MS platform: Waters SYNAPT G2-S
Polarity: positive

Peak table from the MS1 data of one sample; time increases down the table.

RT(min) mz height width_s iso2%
0.56 274.951 1.0e4 20 -
0.56 144.993 7.6e3 17 -
0.62 170.093 3.0e5 16 -
0.62 164.922 3.7e4 20 -
0.62 136.932 8.7e3 25 -
0.62 110.072 4.9e3 44 -
0.71 144.103 5.1e6 17 -
0.71 166.084 2.3e5 25 -
0.71 114.067 2.2e5 21 -
0.71 182.058 1.4e5 29 -
0.77 215.017 1.8e5 17 -
0.77 217.155 2.7e4 21 -
0.77 252.972 2.4e4 12 -
0.77 100.076 2.2e4 21 -
0.77 126.092 1.4e4 12 -
0.77 123.056 1.4e4 12 -
0.77 142.087 1.3e4 20 -
0.77 169.061 1.3e4 17 -
0.77 189.124 7.8e3 12 -
0.77 124.087 7.7e3 24 -
0.77 156.077 6.7e3 22 -
0.77 125.071 5.1e3 22 -
0.77 156.102 4.9e3 12 -
0.77 166.098 4.4e3 12 -
0.77 187.071 4.4e3 17 -
0.85 236.998 3.8e4 17 -
0.85 169.036 3.2e4 17 -
0.85 368.153 7.8e3 17 -
0.85 158.118 5.4e3 17 -
0.91 137.046 6.1e4 17 -
0.91 423.008 1.0e4 17 -
0.91 367.063 6.8e3 12 -
0.91 393.982 4.2e3 20 -
0.99 166.073 9.2e4 15 -
0.99 239.101 5.0e4 15 -
0.99 240.097 2.1e4 12 -
0.99 262.129 1.9e4 20 -
0.99 230.187 1.6e4 12 -
0.99 231.146 1.6e4 15 -
0.99 149.046 6.2e3 20 -
0.99 130.051 5.4e3 25 -
0.99 153.041 5.4e3 12 -
0.99 248.150 5.2e3 17 -
0.99 194.043 5.1e3 15 -
0.99 199.108 4.6e3 20 -
0.99 157.098 4.5e3 20 -
0.99 112.076 4.4e3 15 -
1.05 202.119 3.5e4 17 -
1.05 146.082 2.8e4 17 -
1.05 235.119 2.5e4 17 -
1.05 247.129 2.4e4 20 -
1.05 344.059 1.9e4 20 -
1.05 136.076 1.3e4 17 -
1.05 240.109 1.1e4 20 -
1.05 118.087 1.0e4 20 -
1.05 215.139 8.2e3 20 -
1.05 384.115 8.1e3 28 -
1.05 182.082 8.0e3 20 -
1.05 165.055 7.2e3 17 -
1.05 119.050 6.9e3 17 -
1.05 252.073 6.8e3 37 -
1.05 123.045 6.5e3 17 -
1.05 216.033 6.0e3 12 -
1.05 284.020 6.0e3 12 -
1.05 230.103 5.2e3 20 -
1.05 212.053 5.2e3 20 -
1.05 269.111 4.6e3 24 -
1.05 306.002 4.4e3 12 -
1.05 160.109 4.2e3 17 -
1.10 384.188 2.7e4 25 3
1.10 204.134 8.6e3 12 -
1.10 341.048 5.0e3 15 -
1.10 271.140 4.4e3 12 -
1.18 241.155 6.6e4 33 -
1.18 231.084 2.0e4 20 -
1.18 365.174 1.6e4 13 6
1.18 253.116 1.3e4 17 -
1.18 244.155 4.6e3 13 -
1.24 170.093 5.2e4 16 -
1.24 245.161 2.9e4 16 -
1.24 326.087 1.3e4 12 -
1.24 348.069 4.6e3 12 -
1.32 120.081 6.8e4 13 -
1.32 136.040 3.9e4 16 -
1.32 151.062 3.6e4 16 -
1.32 154.050 2.4e4 13 -
1.32 174.124 1.1e4 21 -
1.32 144.066 8.4e3 16 -
1.32 103.055 8.4e3 16 -
1.32 175.048 6.9e3 16 -
1.32 196.097 5.7e3 21 -
1.38 153.066 3.0e5 16 -
1.38 276.144 5.1e4 16 -
1.38 343.063 2.7e4 16 -
1.38 230.049 1.1e4 16 -
1.38 245.063 7.3e3 12 -
1.38 365.045 4.0e3 16 -
1.46 203.082 3.4e4 15 -
1.46 182.068 3.1e4 15 -
1.46 239.101 2.5e4 15 -
